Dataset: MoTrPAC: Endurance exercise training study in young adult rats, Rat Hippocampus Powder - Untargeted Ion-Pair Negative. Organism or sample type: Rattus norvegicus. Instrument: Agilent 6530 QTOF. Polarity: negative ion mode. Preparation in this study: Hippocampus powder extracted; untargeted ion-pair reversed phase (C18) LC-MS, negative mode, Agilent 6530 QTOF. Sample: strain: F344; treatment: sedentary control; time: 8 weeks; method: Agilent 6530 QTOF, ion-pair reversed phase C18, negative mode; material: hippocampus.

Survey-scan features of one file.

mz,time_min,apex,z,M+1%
463.289,17.23,1.5e3,-,-
796.557,17.23,1.5e3,-,-
446.331,17.25,4.7e3,1,44
861.596,17.25,1.6e3,-,-
836.615,17.25,1.2e3,-,-
409.312,17.26,5.1e3,1,26
734.618,17.26,1.7e3,-,-
886.595,17.28,2.0e3,-,-
761.804,17.28,1.2e3,-,-
815.544,17.30,1.3e3,-,-
776.564,17.30,1.3e3,-,-
747.613,17.31,2.4e3,-,-
888.579,17.31,2.3e3,-,-
917.543,17.31,1.6e3,-,-
472.347,17.33,4.7e3,1,27
873.563,17.33,1.3e3,-,-
791.519,17.35,3.3e3,-,-
780.558,17.35,3.1e3,-,-
863.490,17.35,1.9e3,-,-
864.584,17.35,1.5e3,-,-
818.532,17.35,1.5e3,-,-
863.558,17.35,1.4e3,-,-
141.017,17.35,1.3e3,-,-
837.560,17.36,2.1e3,-,-
396.146,17.38,1.4e3,-,-
834.586,17.38,1.4e3,-,-
784.550,17.38,1.3e3,-,-
836.540,17.38,1.3e3,-,-
919.560,17.38,1.2e3,-,-
897.630,17.38,1.2e3,-,-
839.489,17.41,2.8e3,1,60
734.610,17.41,1.7e3,-,-
861.626,17.41,1.4e3,-,-
942.585,17.46,2.3e3,-,-
